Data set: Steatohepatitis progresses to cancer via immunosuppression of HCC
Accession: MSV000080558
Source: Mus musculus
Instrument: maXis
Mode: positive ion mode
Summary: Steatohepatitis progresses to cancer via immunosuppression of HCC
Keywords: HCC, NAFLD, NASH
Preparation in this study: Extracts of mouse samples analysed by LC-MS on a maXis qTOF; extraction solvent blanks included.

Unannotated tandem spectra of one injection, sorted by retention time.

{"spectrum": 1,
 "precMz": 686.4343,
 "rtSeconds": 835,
 "mz_array": [159.112,180.094,200.994,223.128,303.205,306.031,376.233,414.459,418.375,473.335,485.379,488.425,497.272,507.180,508.617,586.442,590.429,665.585,683.435,683.554,684.561,686.441],
 "intensity_array": [289,325,253,289,253,271,262,316,226,262,335,344,226,316,235,244,434,253,307,1790,1230,10000]}

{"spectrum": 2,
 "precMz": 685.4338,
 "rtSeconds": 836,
 "mz_array": [97.020,123.116,132.104,137.058,184.068,186.038,189.120,200.994,225.171,231.091,263.019,307.269,376.331,487.414,545.503,665.456,666.460,682.467,682.539,682.794,683.545,685.436],
 "intensity_array": [143,167,250,244,137,155,191,167,202,197,179,155,161,191,179,149,161,298,756,161,1173,10000]}

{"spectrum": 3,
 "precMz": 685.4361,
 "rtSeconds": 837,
 "mz_array": [198.119,249.067,275.198,277.111,281.242,463.405,513.376,574.527,578.606,608.216,621.653,644.504,660.131,664.597,665.457,681.557,682.543,682.599,683.465,683.561,683.896,685.433],
 "intensity_array": [188,154,188,160,171,160,154,160,240,165,160,154,160,205,285,536,530,217,217,1700,143,10000]}

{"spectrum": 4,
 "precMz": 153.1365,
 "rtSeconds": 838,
 "mz_array": [152.081,152.117,153.089,153.138],
 "intensity_array": [1000,1833,1200,10000]}

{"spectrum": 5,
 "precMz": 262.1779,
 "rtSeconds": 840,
 "mz_array": [116.967,123.041,178.166,186.129,191.098,192.145,203.141,204.130,221.156,235.139,248.173,262.181],
 "intensity_array": [565,524,847,1936,1169,766,1008,847,847,806,1008,10000]}

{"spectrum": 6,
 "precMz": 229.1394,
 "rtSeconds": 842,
 "mz_array": [116.962,130.080,149.071,165.960,186.979,229.138],
 "intensity_array": [625,673,721,312,553,10000]}

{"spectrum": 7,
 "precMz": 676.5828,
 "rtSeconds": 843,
 "mz_array": [93.068,95.085,104.074,137.130,148.000,191.181,203.172,222.160,241.167,299.269,303.242,434.390,533.506,537.483,538.482,599.542,631.565,635.511,657.559,672.505,673.545,674.547],
 "intensity_array": [3145,1495,2371,1804,2062,1856,1702,2165,1444,2835,1908,1856,1598,7217,2269,1856,1495,1650,2114,1908,10000,8040]}

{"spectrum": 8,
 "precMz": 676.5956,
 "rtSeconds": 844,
 "mz_array": [187.045,261.216,279.252,307.263,311.112,337.237,367.180,372.257,374.280,517.415,533.482,535.508,537.479,538.495,539.508,607.457,613.539,634.448,673.547,674.530,674.575,676.592],
 "intensity_array": [928,1044,1305,1044,840,1072,870,1014,1333,1449,840,870,3159,1565,956,1218,1102,1362,7769,1855,2231,10000]}

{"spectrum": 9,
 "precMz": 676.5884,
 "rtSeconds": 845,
 "mz_array": [130.092,131.088,135.113,173.102,191.143,231.056,262.189,311.254,344.268,346.241,457.276,483.391,517.439,537.490,538.490,613.514,629.420,659.568,673.552,674.491,674.574,676.593],
 "intensity_array": [1299,1169,1862,1385,1169,1428,1688,1299,1212,1212,1212,1169,1904,3333,5801,2944,1299,1428,10000,2467,4934,8140]}

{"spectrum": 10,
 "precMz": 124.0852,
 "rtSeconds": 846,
 "mz_array": [107.062,124.085],
 "intensity_array": [181,10000]}

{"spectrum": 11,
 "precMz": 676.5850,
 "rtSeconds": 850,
 "mz_array": [109.102,135.119,161.992,183.138,225.216,239.229,251.770,295.256,299.254,307.265,339.256,533.487,537.473,538.486,585.496,606.533,607.551,631.526,673.468,673.543,674.550,676.588],
 "intensity_array": [1281,1440,1281,1281,1440,2000,1281,1281,2000,8599,1560,1920,7598,1801,3601,3921,1400,1479,1801,9639,8799,10000]}

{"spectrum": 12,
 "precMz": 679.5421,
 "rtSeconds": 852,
 "mz_array": [86.072,186.989,194.124,267.232,275.158,291.223,307.269,479.989,537.482,538.504,539.472,613.475,631.528,676.415,676.460,676.541,676.588,677.394,677.445,677.509,677.589,679.538],
 "intensity_array": [556,479,742,510,1005,572,587,495,1608,788,665,974,757,572,1469,649,2505,1561,1113,1963,2148,10000]}

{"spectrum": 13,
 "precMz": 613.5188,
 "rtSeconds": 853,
 "mz_array": [81.068,123.117,142.076,207.213,242.228,263.234,283.243,285.168,302.312,321.282,329.281,336.296,401.386,488.373,523.468,553.503,569.483,570.497,610.489,611.392,611.503,613.521],
 "intensity_array": [479,582,411,514,445,411,411,548,514,993,411,548,599,479,479,445,1096,668,1147,959,4778,10000]}

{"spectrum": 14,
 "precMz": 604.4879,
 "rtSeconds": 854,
 "mz_array": [99.042,137.097,192.042,320.112,327.227,352.240,391.370,423.371,440.260,480.228,480.422,489.426,505.307,555.399,555.476,587.497,589.013,599.304,601.481,602.512,602.539,604.491],
 "intensity_array": [442,506,348,284,442,269,284,363,521,663,363,490,284,300,316,363,300,427,411,316,316,10000]}

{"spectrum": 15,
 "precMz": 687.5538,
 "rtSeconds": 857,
 "mz_array": [129.051,183.206,211.065,239.127,279.219,309.201,318.252,322.265,364.236,418.993,443.260,461.706,545.420,587.503,617.529,620.485,684.559,685.449,685.541,685.623,685.674,687.550],
 "intensity_array": [622,425,540,425,393,360,409,360,393,475,344,556,573,393,442,376,3225,1031,4304,491,425,10000]}

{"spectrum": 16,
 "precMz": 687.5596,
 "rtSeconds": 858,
 "mz_array": [264.266,303.185,347.250,351.290,369.339,402.359,606.497,617.485,622.628,633.489,645.432,667.461,668.054,671.555,679.141,683.563,684.518,684.565,685.411,685.450,685.545,687.554],
 "intensity_array": [312,208,377,264,200,256,296,208,232,264,200,208,208,264,200,385,409,897,216,361,2244,10000]}

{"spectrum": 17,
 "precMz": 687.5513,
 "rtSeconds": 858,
 "mz_array": [118.081,184.073,223.129,265.264,334.223,361.122,419.132,546.424,570.781,587.465,618.515,648.453,667.565,668.104,683.567,684.480,684.552,685.302,685.380,685.441,685.541,687.549],
 "intensity_array": [184,234,177,248,170,170,184,177,170,170,184,184,220,220,220,220,1221,220,312,603,1909,10000]}

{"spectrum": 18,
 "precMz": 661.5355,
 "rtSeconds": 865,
 "mz_array": [176.134,215.144,223.122,251.194,263.160,340.273,353.349,421.361,459.290,527.515,561.454,583.385,588.518,592.474,637.347,638.973,657.533,658.261,658.545,659.494,659.554,661.544],
 "intensity_array": [879,531,787,513,2289,458,586,1556,677,458,677,476,458,458,659,586,623,568,6431,1154,1794,10000]}

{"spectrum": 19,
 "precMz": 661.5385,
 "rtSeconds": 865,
 "mz_array": [117.096,220.121,234.155,236.088,263.160,295.160,323.295,324.208,389.257,438.269,497.341,521.417,544.361,555.518,587.488,591.480,593.480,599.561,657.547,658.545,659.555,661.539],
 "intensity_array": [322,263,312,253,1092,458,253,302,273,253,273,312,283,273,380,429,370,302,370,6440,3284,10000]}

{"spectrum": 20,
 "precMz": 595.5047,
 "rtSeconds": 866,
 "mz_array": [124.891,201.152,250.216,289.138,292.293,306.270,340.289,379.356,406.371,446.399,462.456,511.450,516.304,575.547,576.490,592.334,592.482,592.655,593.424,593.509,593.599,595.502],
 "intensity_array": [719,457,436,523,370,457,588,545,392,501,501,436,588,1547,414,588,2266,741,545,654,414,10000]}

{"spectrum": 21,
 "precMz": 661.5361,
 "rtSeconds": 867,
 "mz_array": [85.027,171.137,172.998,223.128,225.052,244.157,259.193,263.157,330.198,347.249,383.266,421.365,522.425,592.497,595.520,615.559,657.546,658.476,658.548,659.452,659.553,661.543],
 "intensity_array": [710,561,673,729,523,598,617,804,580,710,804,822,1066,580,972,635,2112,617,8599,580,6880,10000]}

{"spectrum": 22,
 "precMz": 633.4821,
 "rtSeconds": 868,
 "mz_array": [111.080,119.085,123.120,227.109,228.104,237.136,253.266,267.137,278.251,298.264,307.259,324.203,326.210,431.389,508.441,511.336,615.534,615.638,630.507,631.470,631.532,633.481],
 "intensity_array": [385,372,465,385,345,372,345,717,491,385,359,1010,438,452,345,478,544,345,1500,1407,2404,10000]}

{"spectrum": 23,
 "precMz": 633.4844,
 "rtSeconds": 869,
 "mz_array": [85.065,126.076,133.099,137.095,167.103,169.096,255.128,267.131,310.194,324.203,333.278,362.105,419.384,452.370,506.388,512.286,567.480,572.506,630.514,631.413,631.536,633.480],
 "intensity_array": [804,714,1339,670,580,558,670,1227,893,826,714,625,1094,714,603,804,1138,737,2120,714,5381,10000]}

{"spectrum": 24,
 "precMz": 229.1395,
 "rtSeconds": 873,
 "mz_array": [91.977,131.062,145.951,161.018,163.965,186.970,189.114,211.121,229.140],
 "intensity_array": [1000,1000,792,833,958,1583,1000,1333,10000]}

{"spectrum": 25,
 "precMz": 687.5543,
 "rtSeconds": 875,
 "mz_array": [115.076,197.113,233.174,306.204,325.226,383.244,468.219,487.444,525.351,587.457,617.508,618.509,621.427,680.471,684.562,685.161,685.434,685.503,685.563,685.680,685.809,687.558],
 "intensity_array": [245,302,302,509,535,352,296,252,547,308,566,465,258,258,1628,818,811,1069,1019,252,378,10000]}

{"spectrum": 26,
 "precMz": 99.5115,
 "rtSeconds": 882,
 "mz_array": [78.999,84.996,88.004,89.002,96.002,96.934,97.009,98.006],
 "intensity_array": [3984,710,5879,986,256,690,10000,1775]}

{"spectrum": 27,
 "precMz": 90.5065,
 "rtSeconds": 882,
 "mz_array": [78.999,79.998,83.962,86.989,87.005,88.004,89.001],
 "intensity_array": [1934,320,249,380,1625,10000,1838]}

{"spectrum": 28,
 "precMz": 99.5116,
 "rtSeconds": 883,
 "mz_array": [79.000,87.004,88.005,88.026,88.088,88.952,89.002,90.947,92.948,96.010,97.010,98.007],
 "intensity_array": [367,2964,5947,269,388,291,1962,388,248,1724,10000,2198]}

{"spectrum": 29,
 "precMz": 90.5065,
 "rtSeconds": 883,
 "mz_array": [77.999,78.999,79.997,83.998,87.004,88.004,88.065,89.002],
 "intensity_array": [817,957,279,500,10000,5420,216,1038]}

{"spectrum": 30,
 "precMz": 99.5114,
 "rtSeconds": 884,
 "mz_array": [76.931,79.001,81.960,83.997,87.003,88.004,88.024,89.002,90.947,92.948,93.001,96.007,97.008,98.006],
 "intensity_array": [270,1879,270,270,4060,5737,338,1833,394,428,338,2070,10000,2407]}

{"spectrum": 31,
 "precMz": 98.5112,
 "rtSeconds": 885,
 "mz_array": [77.998,78.999,79.019,86.008,87.004,88.004,89.000,90.005,90.948,95.013,95.031,96.009,97.009],
 "intensity_array": [1449,1332,498,483,10000,3206,424,439,1537,483,468,6353,6660]}

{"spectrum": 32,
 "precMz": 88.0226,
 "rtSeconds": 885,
 "mz_array": [74.937,77.001,77.998,82.997,84.002,86.005],
 "intensity_array": [582,1367,10000,2279,633,9117]}

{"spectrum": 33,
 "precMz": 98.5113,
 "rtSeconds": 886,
 "mz_array": [77.998,78.998,81.961,86.006,87.003,88.006,90.010,93.002,95.977,96.009,96.876,97.010],
 "intensity_array": [1030,247,208,559,10000,2131,311,231,208,4868,407,2355]}

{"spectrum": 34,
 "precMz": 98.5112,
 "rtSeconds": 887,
 "mz_array": [77.999,78.999,82.996,86.008,87.003,87.059,88.004,90.014,90.946,95.012,95.028,95.985,96.008,97.007],
 "intensity_array": [1313,514,479,695,10000,188,1571,292,903,410,174,202,5811,1827]}

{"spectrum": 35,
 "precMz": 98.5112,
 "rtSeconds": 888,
 "mz_array": [76.969,78.000,79.001,82.997,86.005,87.004,87.091,88.004,89.003,90.946,91.005,95.011,95.898,96.009,97.009],
 "intensity_array": [131,930,256,460,455,10000,235,920,178,1135,146,591,157,4050,549]}

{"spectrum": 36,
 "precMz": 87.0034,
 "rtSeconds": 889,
 "mz_array": [74.999,77.001,84.015,87.003],
 "intensity_array": [6379,5000,10000,9657]}

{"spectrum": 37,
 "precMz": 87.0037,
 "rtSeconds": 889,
 "mz_array": [75.007,76.999,84.013,87.004],
 "intensity_array": [2058,6862,10000,6862]}

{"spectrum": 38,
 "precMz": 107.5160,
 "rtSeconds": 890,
 "mz_array": [82.978,82.999,84.017,85.950,86.005,87.003,88.950,93.018,94.961,95.011,97.009,97.953,103.951,104.016,105.026],
 "intensity_array": [1250,1608,2500,500,10000,3035,571,4644,857,5034,1179,1107,1000,1465,1143]}

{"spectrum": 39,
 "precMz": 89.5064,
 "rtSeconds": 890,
 "mz_array": [77.999,86.006,87.004,88.005],
 "intensity_array": [1399,397,10000,226]}

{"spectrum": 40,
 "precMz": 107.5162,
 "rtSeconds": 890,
 "mz_array": [75.009,84.016,84.961,85.010,86.005,87.003,91.002,93.019,95.011,96.009,97.952,98.015],
 "intensity_array": [1049,1331,1371,1693,10000,2137,1572,2944,5122,1210,927,1210]}

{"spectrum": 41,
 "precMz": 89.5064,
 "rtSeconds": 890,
 "mz_array": [77.999,82.997,86.005,87.004,88.004],
 "intensity_array": [986,144,607,10000,180]}

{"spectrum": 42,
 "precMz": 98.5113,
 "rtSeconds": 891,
 "mz_array": [77.999,81.999,82.996,86.008,87.004,87.039,88.004,89.003,90.948,95.010,95.961,96.009,97.008],
 "intensity_array": [1056,145,445,544,10000,176,471,171,393,290,207,5688,978]}

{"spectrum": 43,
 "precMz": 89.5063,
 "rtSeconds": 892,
 "mz_array": [77.002,77.998,82.996,86.006,87.004,88.004],
 "intensity_array": [111,1418,133,622,10000,137]}

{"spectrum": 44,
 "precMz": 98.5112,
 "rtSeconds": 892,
 "mz_array": [77.001,77.998,82.065,82.997,86.005,87.004,89.961,90.947,91.911,94.942,95.010,96.009,97.009],
 "intensity_array": [236,905,136,228,530,10000,125,611,136,147,258,6172,361]}

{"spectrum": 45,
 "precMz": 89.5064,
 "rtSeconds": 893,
 "mz_array": [77.000,77.999,82.997,86.006,87.004,88.005],
 "intensity_array": [118,1644,334,612,10000,197]}

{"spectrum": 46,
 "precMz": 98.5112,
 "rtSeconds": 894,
 "mz_array": [77.001,77.999,82.996,86.007,87.004,87.063,88.004,89.000,90.947,96.009,97.010],
 "intensity_array": [128,2164,553,792,10000,164,314,190,863,4907,668]}

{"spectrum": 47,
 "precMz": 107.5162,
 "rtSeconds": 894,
 "mz_array": [75.010,77.001,81.994,84.016,85.042,86.006,86.974,87.004,88.952,93.019,95.010,95.030,97.946,102.026,104.983],
 "intensity_array": [442,1105,493,561,391,10000,459,1565,323,1174,3181,340,493,527,374]}

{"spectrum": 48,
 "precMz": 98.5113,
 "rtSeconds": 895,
 "mz_array": [77.998,87.004,88.003,89.003,89.961,90.007,90.947,95.013,95.030,96.008,97.009],
 "intensity_array": [1198,10000,120,244,186,139,542,620,128,5752,682]}

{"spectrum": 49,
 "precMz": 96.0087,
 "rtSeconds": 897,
 "mz_array": [77.999,80.997,82.999,84.016,86.006,86.961,87.004,90.947,96.009],
 "intensity_array": [945,115,258,104,881,118,10000,837,3267]}

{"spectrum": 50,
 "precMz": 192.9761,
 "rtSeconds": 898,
 "mz_array": [81.069,90.902,107.049,116.963,132.957,133.961,135.042,142.953,146.967,148.986,149.012,149.959,150.966,153.976,162.988,164.984,167.022,168.995,171.985,173.955,178.954,192.978],
 "intensity_array": [1442,1153,1108,2195,3726,1575,1086,1108,1486,3347,842,1375,3438,1508,1907,10000,1175,1020,3970,1086,909,4102]}

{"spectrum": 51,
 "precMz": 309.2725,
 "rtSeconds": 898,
 "mz_array": [81.072,82.074,84.959,93.068,95.085,109.096,137.131,143.109,169.156,172.980,181.156,190.870,192.910,199.166,239.197,245.227,248.243,248.897,252.907,263.235,265.250,266.910],
 "intensity_array": [2413,1992,2913,3142,3372,1801,3257,1840,1532,1686,1840,1609,1532,1801,2069,4941,2069,1494,1840,6016,10000,2338]}

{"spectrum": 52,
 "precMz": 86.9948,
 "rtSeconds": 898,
 "mz_array": [77.003,77.999,79.942,82.996,84.960],
 "intensity_array": [1238,10000,1514,3212,3669]}

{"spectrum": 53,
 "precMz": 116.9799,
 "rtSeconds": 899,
 "mz_array": [74.938,76.934,85.944,87.968,88.950,90.947,91.948,92.948,93.968,96.008,97.968,98.976,99.946,100.946,103.953,105.930,105.998,108.962,110.951,111.968,113.961,114.965],
 "intensity_array": [3843,1179,1092,1092,1092,6157,2839,2925,1223,1398,7334,2314,2925,1833,1310,1179,1354,2925,2795,2009,10000,4890]}

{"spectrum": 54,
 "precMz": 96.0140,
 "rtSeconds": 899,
 "mz_array": [77.001,77.999,82.998,85.009,86.006,87.004,89.967],
 "intensity_array": [195,1637,145,188,413,10000,114]}

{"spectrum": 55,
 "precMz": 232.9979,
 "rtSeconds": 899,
 "mz_array": [84.958,97.968,107.968,113.961,128.947,132.955,146.976,150.933,162.966,164.985,168.923,173.956,191.962,192.131,192.977,194.943,209.893,209.956,209.986,210.923,210.963,221.887],
 "intensity_array": [2009,1636,1869,2710,1542,2336,1729,2009,3506,2009,1915,1823,2898,1682,10000,2242,1869,1495,2150,1449,2336,1729]}

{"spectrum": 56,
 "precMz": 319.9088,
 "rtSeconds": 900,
 "mz_array": [127.862,134.971,162.878,177.863,179.877,180.886,190.885,198.898,231.874,240.907,249.884,260.873,267.895,272.853,275.020,277.886,281.925,285.907,290.909,295.884,296.894,306.058],
 "intensity_array": [1885,2000,3501,2115,1500,2578,2039,2539,1654,1577,5576,2192,10000,1500,1500,1846,1538,1885,2500,5000,2693,2153]}

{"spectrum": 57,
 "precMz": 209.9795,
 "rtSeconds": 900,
 "mz_array": [83.939,84.960,85.102,90.948,95.081,97.963,104.052,108.914,118.964,124.969,125.985,132.955,141.961,142.039,160.954,173.868,175.983,177.094,178.917,184.983,189.976,198.863],
 "intensity_array": [1652,10000,1392,2783,1305,1870,1261,1261,1522,1261,3044,1434,1478,1218,1392,1434,1261,2217,1782,1522,3435,1434]}

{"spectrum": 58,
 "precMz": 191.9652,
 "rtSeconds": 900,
 "mz_array": [90.948,100.942,102.946,108.962,113.965,116.963,130.962,132.958,140.954,141.955,144.975,146.975,148.975,150.967,151.969,153.979,162.979,164.984,168.947,170.911,171.982,188.926],
 "intensity_array": [746,1434,586,673,1069,849,790,2722,746,790,688,1157,1405,2737,644,1054,776,10000,586,1786,586,673]}

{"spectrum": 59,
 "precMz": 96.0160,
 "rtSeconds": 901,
 "mz_array": [77.002,77.998,82.999,84.016,86.006,86.946,87.004,87.045,90.947,91.999,93.022],
 "intensity_array": [168,1256,100,187,1543,152,10000,116,338,184,116]}

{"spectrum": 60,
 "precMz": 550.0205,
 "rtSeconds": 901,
 "mz_array": [74.932,115.959,133.968,240.168,367.074,444.702,452.936,453.946,487.171,489.130,507.131,526.026,526.495,526.927,526.993,527.492,528.985,538.499,539.001,539.496,540.495,545.957],
 "intensity_array": [410,1587,1157,420,368,358,358,368,420,501,368,389,655,471,10000,2488,839,8853,2241,921,829,379]}

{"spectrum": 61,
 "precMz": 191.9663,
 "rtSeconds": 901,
 "mz_array": [100.941,102.950,109.096,113.959,126.952,130.997,132.952,132.968,133.965,142.949,146.970,148.969,148.988,149.014,149.960,149.984,150.964,159.969,164.980,170.968,171.986,173.956],
 "intensity_array": [925,617,552,1006,682,942,990,1104,925,1283,1201,795,1006,584,568,925,1364,633,10000,617,1071,812]}
